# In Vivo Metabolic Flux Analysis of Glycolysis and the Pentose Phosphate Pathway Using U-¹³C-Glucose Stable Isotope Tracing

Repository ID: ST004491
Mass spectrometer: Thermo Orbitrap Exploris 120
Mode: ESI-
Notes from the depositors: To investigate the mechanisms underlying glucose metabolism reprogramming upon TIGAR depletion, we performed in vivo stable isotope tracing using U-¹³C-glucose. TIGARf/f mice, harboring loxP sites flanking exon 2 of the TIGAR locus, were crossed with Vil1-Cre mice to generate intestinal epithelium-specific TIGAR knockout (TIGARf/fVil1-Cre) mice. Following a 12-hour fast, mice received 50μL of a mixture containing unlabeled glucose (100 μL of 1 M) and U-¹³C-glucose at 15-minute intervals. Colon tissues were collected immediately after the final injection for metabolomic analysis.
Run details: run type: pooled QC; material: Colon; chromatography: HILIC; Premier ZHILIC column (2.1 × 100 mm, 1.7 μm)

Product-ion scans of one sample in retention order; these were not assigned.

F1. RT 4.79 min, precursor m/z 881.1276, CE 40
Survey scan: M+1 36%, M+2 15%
78.9590 21
101.9642 3
134.0475 4
201.0716 42
202.0581 2
202.0788 97
203.0484 4
203.0867 100
304.9829 4
448.7507 4
572.0789 23

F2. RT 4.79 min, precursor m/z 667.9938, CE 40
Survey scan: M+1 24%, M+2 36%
78.9589 17
82.0204 3
201.0712 44
202.0788 99
203.0869 100
594.0624 8
597.7513 3
667.9910 6

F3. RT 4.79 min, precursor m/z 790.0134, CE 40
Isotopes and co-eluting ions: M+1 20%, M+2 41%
78.9592 11
134.0468 8
136.0840 3
201.0708 39
202.0788 100
203.0869 99
267.2043 3
283.8144 4
289.9846 3
594.0651 4
632.0184 9

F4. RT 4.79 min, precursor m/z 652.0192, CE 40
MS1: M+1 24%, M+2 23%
78.9594 11
134.0467 5
201.0719 35
202.0577 2
202.0788 95
203.0870 100
239.9380 3
594.0699 6
652.0182 6

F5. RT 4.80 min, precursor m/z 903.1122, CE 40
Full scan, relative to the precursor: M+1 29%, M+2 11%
70.8891 4
78.9592 12
96.9712 3
123.1156 3
133.0019 3
139.1218 4
166.0181 11
201.0714 34
202.0788 95
202.1031 5
203.0871 100
214.8034 3
344.9763 5
411.8604 3
526.4709 3
529.2252 3
594.0609 11
783.0599 5

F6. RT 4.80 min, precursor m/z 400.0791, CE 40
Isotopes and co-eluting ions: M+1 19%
72.0089 3
82.0792 3
128.0361 4
130.9290 3
150.0179 9
167.0437 7
181.0596 9
201.0710 36
202.0788 97
202.9794 3
203.0869 100
207.0393 4
221.0546 4
238.0809 6
250.0815 3
294.0733 4
328.0586 47

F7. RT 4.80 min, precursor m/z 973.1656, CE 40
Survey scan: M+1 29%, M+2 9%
50.9677 3
59.9220 4
78.9591 24
87.9689 3
165.9310 3
201.0717 42
201.1148 4
202.0788 98
203.0868 100
274.9427 4
572.0877 9
594.0605 21

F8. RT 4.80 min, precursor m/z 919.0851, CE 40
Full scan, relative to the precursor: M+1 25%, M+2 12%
71.8980 3
78.9591 8
142.8704 3
166.0187 6
201.0712 41
202.0788 100
203.0506 4
203.0872 92
559.5106 3

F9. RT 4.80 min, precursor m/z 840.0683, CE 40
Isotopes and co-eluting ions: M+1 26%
78.9595 6
134.0471 3
192.7681 3
201.0711 31
202.0788 98
203.0870 100

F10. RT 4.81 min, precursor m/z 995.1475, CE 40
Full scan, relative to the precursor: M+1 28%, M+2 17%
78.9593 11
115.1475 3
184.8104 4
201.0717 44
202.0788 96
202.1588 3
203.0871 100
266.8828 4
322.8093 3
572.0825 14

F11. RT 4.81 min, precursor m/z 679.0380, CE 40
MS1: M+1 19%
55.9896 4
67.9818 3
78.9592 9
93.9803 3
122.0288 3
201.0716 36
202.0788 99
203.0869 100
341.9457 3
594.0547 5

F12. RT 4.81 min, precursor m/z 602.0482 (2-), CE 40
55.1527 3
69.9375 3
73.7917 3
116.6665 3
134.2856 3
201.0716 45
202.0788 100
203.0872 90
437.9873 4

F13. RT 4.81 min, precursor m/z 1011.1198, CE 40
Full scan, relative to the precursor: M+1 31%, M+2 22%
78.9593 3
201.0719 32
202.0533 2
202.0788 100
203.0873 92
476.9039 2
572.0849 4
606.9142 3

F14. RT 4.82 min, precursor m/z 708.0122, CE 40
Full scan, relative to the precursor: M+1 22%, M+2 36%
129.1331 2
175.8928 2
201.0720 42
202.0788 99
203.0873 100
606.9027 2
610.0350 3

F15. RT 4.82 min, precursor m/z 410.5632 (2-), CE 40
59.6605 2
63.8322 2
78.8616 2
78.9591 45
96.9696 3
134.0474 18
158.9256 6
201.0717 41
202.0788 100
203.0533 2
203.0867 96
204.4564 2
211.0017 2
214.0479 3
272.9593 3
419.6609 2
452.2488 2
531.4822 2
712.1410 2
714.3535 2

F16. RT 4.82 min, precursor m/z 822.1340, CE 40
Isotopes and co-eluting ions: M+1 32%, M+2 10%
78.9591 22
134.0474 4
142.0553 2
158.9259 7
201.0719 31
202.0788 100
203.0868 100
408.0116 4
426.0234 4
475.0737 2

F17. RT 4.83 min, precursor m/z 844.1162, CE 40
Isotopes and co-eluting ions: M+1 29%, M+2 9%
78.9592 15
116.9287 3
158.9260 3
201.0716 45
202.0788 100
203.0872 95
219.0808 2
312.9525 3
404.2202 2
411.9737 2

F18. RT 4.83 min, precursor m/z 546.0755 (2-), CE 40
78.9592 3
121.1519 2
201.0715 39
201.3474 2
202.0537 2
202.0581 1
202.0788 100
203.0869 95
219.0829 3
315.9243 2
625.2481 3
679.9196 2

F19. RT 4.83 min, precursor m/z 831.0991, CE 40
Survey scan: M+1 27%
70.9464 2
78.9595 6
201.0718 46
202.0788 100
203.0344 3
203.0873 94
234.1932 2

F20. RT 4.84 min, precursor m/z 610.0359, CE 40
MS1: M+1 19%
78.9592 3
97.0158 2
201.0715 42
202.0788 100
203.0519 3
203.0869 99
218.9053 2
441.4539 2
454.6842 2

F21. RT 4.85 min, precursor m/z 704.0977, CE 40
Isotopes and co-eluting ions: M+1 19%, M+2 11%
78.9591 33
140.0120 41
152.9958 11
201.0717 10
202.0788 21
203.0871 23
214.0488 100
451.0063 1
451.0863 28

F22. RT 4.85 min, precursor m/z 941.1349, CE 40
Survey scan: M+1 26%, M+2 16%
78.9592 29
140.0119 44
152.9957 13
171.0061 2
201.0715 17
202.0788 36
203.0869 34
214.0286 1
214.0488 100
332.0599 1
451.0869 34
688.1253 2

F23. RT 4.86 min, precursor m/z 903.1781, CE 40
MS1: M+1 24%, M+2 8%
72.0838 2
78.9591 27
140.0120 40
152.9960 11
201.0708 25
202.0788 66
202.1028 3
203.0491 2
203.0870 60
214.0486 100
214.0748 3
241.9472 3
272.9434 5
293.2802 2
315.9844 2
451.0857 43
473.0482 2
627.0627 3
688.1180 10

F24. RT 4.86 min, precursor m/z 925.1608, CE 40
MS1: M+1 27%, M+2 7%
78.9591 35
140.0119 47
152.9956 13
162.1274 2
193.9459 2
201.0716 21
202.0788 52
203.0867 51
214.0288 1
214.0488 100
214.0755 3
214.0882 2
451.0865 37

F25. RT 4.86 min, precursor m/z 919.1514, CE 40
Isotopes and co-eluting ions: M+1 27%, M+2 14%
78.9592 36
140.0121 41
152.9963 14
201.0716 28
202.0567 2
202.0788 75
203.0872 74
214.0271 2
214.0491 100
214.0753 5
216.8997 6
331.9633 5
393.3187 3
405.9938 3
451.0873 51
467.0575 7
682.1043 5
684.7416 3
704.0938 4

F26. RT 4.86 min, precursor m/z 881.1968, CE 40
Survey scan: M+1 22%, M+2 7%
73.0627 2
78.9592 30
88.9838 2
140.0120 51
152.9962 20
201.0720 32
202.0788 80
203.0529 3
203.0869 81
214.0262 2
214.0487 100
272.9420 4
451.0859 86
666.1321 3
784.1910 3

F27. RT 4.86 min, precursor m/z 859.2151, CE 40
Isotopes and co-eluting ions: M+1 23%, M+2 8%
78.9592 15
131.9259 1
140.0118 22
152.9963 5
201.0715 15
202.0788 40
203.0334 1
203.0870 38
214.0278 2
214.0488 100
429.1045 2
540.2848 1

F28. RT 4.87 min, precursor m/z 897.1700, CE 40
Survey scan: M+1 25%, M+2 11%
78.9590 17
109.0394 3
140.0122 28
152.9960 7
201.0715 50
202.0788 100
203.0871 88
214.0487 75
216.8999 5
257.9564 3
270.9079 3
288.9207 3
311.6617 4
331.9639 5
464.5338 4
467.0584 22
561.0576 4
621.0602 4
682.1078 10

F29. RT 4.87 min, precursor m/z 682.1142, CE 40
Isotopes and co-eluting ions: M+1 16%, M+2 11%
70.0222 3
78.9592 32
140.0123 34
152.9956 8
201.0719 46
202.0788 95
203.0871 100
214.0489 87
214.8829 4
216.8990 7
257.9267 6
288.9189 4
331.9640 8
441.1594 4
458.8320 3
467.0535 17
621.0582 4
648.3663 3
682.1073 8

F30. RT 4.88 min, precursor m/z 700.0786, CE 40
54.0032 3
78.9590 20
140.0123 13
152.9960 6
201.0717 37
202.0788 94
203.0871 100
214.0490 18
217.8596 5
276.8970 4
350.9327 5
430.8692 3
486.0226 53
625.7820 3
631.1063 3

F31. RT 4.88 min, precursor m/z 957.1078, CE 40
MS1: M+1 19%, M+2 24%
54.0804 3
56.9701 3
78.9592 33
140.0118 40
152.9961 11
201.0712 43
202.0788 100
203.0868 87
214.0488 89
386.4483 3
451.0871 33
467.0579 4
615.3063 4

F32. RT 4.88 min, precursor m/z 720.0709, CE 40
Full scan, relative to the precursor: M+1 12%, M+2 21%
51.0250 3
78.9591 31
140.0121 33
149.0599 3
149.1740 3
152.9965 11
201.0714 39
201.0927 4
202.0788 100
203.0872 90
204.1792 3
214.0487 81
467.0585 5

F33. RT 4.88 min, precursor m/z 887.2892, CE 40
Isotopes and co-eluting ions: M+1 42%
65.9322 2
78.9591 34
81.0385 2
140.0120 36
152.9960 9
182.2103 2
196.8967 2
201.0715 24
202.0788 56
203.0871 53
214.0268 2
214.0488 100
214.0754 4
317.9268 2
429.8085 2
456.0094 2
732.7369 2
807.5577 2

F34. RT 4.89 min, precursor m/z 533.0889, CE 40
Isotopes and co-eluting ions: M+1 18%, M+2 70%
78.9593 21
80.0716 3
140.0122 29
152.9964 8
181.8254 3
201.0711 41
202.0559 6
202.0788 100
203.0873 84
205.0600 3
214.0487 78
221.7681 3
242.7681 3
451.0890 12

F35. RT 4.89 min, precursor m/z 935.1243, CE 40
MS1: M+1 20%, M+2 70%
70.9851 3
108.0161 3
139.0134 3
140.0128 4
201.0717 31
202.0788 95
203.0869 100
214.0495 13
250.9195 3
377.1811 3
423.6992 3
606.9474 4
829.8524 3

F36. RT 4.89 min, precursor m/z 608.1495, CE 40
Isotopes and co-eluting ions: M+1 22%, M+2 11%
61.9887 3
96.9601 14
175.9550 3
201.0713 47
202.0788 100
202.1027 4
203.0872 93
251.9202 3
259.0118 3
582.6308 3
608.1503 21

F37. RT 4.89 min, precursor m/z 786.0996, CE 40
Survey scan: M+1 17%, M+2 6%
77.8844 3
78.9593 11
140.0121 9
152.9957 6
201.0714 48
202.0788 100
203.0869 99
214.0484 32
214.9169 3
300.8087 3
373.1495 3
421.2507 3
451.0869 9

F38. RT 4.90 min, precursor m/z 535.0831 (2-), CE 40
61.0992 3
70.1976 3
78.9591 23
116.1308 3
116.3859 3
124.0077 4
148.7843 3
201.0716 43
202.0788 96
203.0872 100
243.5894 3
408.0135 5

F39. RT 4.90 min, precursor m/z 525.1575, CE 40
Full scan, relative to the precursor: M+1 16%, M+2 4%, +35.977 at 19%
128.0358 3
150.0176 6
167.0442 8
182.8057 3
201.0717 43
202.0788 100
203.0870 97
213.2590 3
214.0504 3
219.0819 3
237.0838 5
266.1132 8
310.1017 51

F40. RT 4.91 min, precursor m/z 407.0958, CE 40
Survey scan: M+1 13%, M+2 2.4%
78.9591 51
96.9699 7
106.0225 3
124.8905 3
152.9962 12
171.0065 19
201.0713 44
202.0788 92
203.0871 100
311.2329 4
315.0497 4
383.8373 3
407.0959 44

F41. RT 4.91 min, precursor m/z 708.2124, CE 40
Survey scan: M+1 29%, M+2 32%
59.0141 10
76.9666 3
89.0248 5
113.0246 4
158.9826 3
201.0717 36
202.0536 4
202.0788 93
203.0869 100
236.9033 3
672.2339 8
696.0369 3

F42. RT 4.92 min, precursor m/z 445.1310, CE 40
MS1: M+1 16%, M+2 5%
61.9884 100
154.1264 2
201.0713 35
202.0788 76
203.0869 76

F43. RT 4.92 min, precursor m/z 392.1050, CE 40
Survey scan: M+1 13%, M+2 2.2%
93.9562 3
94.8984 3
128.0358 5
150.0176 7
167.0434 8
201.0506 3
201.0717 45
202.0582 2
202.0788 100
203.0870 92
235.0698 3
266.1133 7
310.1025 55
310.1449 5
332.0824 3

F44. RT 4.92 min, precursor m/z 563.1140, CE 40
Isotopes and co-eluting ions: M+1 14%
69.0743 3
135.1606 3
201.0714 45
202.0563 2
202.0788 100
203.0875 92
214.0496 4
310.1032 4

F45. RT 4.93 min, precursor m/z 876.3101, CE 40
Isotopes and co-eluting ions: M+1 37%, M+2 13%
70.8896 3
71.9063 3
102.0125 3
201.0714 41
202.0788 96
203.0871 100
329.1024 3
332.3381 3
876.3094 4

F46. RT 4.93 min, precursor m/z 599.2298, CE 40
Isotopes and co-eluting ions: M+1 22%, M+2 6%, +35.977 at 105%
201.0713 39
202.0788 100
203.0873 92
282.8474 3
290.2912 3
310.1021 7
389.0053 3
416.8760 3

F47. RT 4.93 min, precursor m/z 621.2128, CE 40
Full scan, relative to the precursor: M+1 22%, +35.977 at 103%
201.0720 43
202.0788 100
203.0872 86
288.1221 3
584.2434 3

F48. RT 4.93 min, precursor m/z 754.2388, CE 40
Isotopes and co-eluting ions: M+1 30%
176.9310 3
192.1078 3
201.0715 40
202.0788 100
203.0871 95

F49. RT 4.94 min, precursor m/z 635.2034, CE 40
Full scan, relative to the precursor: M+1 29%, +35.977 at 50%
50.9041 3
153.8979 3
201.0717 40
202.0788 100
203.0872 97
299.8967 3
310.1051 4
398.2095 3
420.3517 3
492.5624 3
504.5573 3

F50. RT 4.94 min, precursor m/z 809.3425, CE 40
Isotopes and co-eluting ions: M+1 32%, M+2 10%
198.1894 3
201.0710 45
202.0788 100
203.0874 90
229.9521 3
320.9623 3
351.2739 3
809.3418 4

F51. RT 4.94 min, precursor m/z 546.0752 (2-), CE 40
50.2924 3
78.9593 8
102.1710 3
168.4575 3
169.1900 3
195.1725 3
196.6995 3
201.0717 44
202.0585 2
202.0788 89
203.0494 3
203.0868 100
350.9899 3

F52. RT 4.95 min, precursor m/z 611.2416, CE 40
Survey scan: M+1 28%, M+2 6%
58.0292 3
59.0140 16
70.0810 3
100.0409 11
101.0250 5
119.0360 3
122.1460 3
125.9171 4
201.0713 40
202.0788 100
203.0873 97
219.0828 4
335.9640 3
611.2438 17

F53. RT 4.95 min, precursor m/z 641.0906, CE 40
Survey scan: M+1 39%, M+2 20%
54.0251 3
62.9532 3
179.1239 3
201.0715 42
202.0562 2
202.0788 100
203.0872 99
349.1246 3

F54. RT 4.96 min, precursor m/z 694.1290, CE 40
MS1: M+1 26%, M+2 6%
58.9871 3
78.9593 9
96.9701 6
99.0656 3
165.8707 3
201.0499 3
201.0716 41
202.0788 100
203.0869 96
288.7856 3
346.0532 3
694.1273 8

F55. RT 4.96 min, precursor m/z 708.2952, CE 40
59.0142 3
174.8517 3
201.0717 48
202.0788 100
203.0871 99
423.2699 3
451.8580 3
513.9835 3

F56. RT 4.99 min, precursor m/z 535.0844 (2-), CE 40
69.4585 3
78.9591 30
96.9706 3
105.1156 3
110.1288 3
151.8037 3
158.9255 4
174.9775 3
201.0712 45
202.0788 100
203.0866 96
261.5771 3
323.2869 3
385.8494 3
395.8782 3

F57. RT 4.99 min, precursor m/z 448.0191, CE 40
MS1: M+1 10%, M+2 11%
56.0517 3
201.0714 37
202.0788 100
203.0515 3
203.0871 95
219.0822 3
350.0392 7

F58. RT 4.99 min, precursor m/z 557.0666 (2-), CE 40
58.6744 3
62.8969 3
78.9592 9
201.0710 48
202.0788 100
203.0867 90
233.8998 3
292.0714 3
363.6772 3
713.5005 3

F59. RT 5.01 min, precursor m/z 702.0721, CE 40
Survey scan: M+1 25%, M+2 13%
78.9590 16
187.7711 3
201.0715 40
202.0578 2
202.0788 100
203.0869 88
207.0071 3
317.7706 3
335.0636 4
702.0745 13

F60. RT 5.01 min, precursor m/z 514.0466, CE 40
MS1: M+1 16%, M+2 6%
179.0426 3
201.0708 40
202.0788 92
203.0865 100
350.0403 10

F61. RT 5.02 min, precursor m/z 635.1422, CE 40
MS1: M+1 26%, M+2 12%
127.0529 3
128.0357 8
143.0468 3
150.0178 9
160.0078 2
166.0507 2
167.0437 11
175.0497 2
181.0600 15
199.0171 3
201.0715 25
202.0788 58
203.0870 52
207.0392 7
220.0721 2
221.0549 7
238.0812 12
250.0814 3
253.0281 4
294.0700 6
306.0777 4
328.0586 100

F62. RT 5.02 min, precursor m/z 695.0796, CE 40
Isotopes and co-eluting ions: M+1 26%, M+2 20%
128.0355 12
129.0913 3
150.0180 10
152.0318 4
167.0443 10
181.0595 14
201.0712 41
202.0788 100
202.1030 5
203.0872 100
207.0393 8
221.0528 7
232.9137 3
238.0818 9
250.0824 4
253.0242 3
294.0717 10
328.0585 90
328.1074 6
344.0334 11
545.6137 3

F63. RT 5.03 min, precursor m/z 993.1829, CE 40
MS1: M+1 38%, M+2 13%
54.9679 3
78.9591 72
86.0454 3
96.9701 9
134.0479 7
201.0713 46
202.0788 100
203.0867 93
317.0558 15
335.0660 5
346.0588 4
418.9977 7
437.0117 7
686.0990 88
686.2178 3
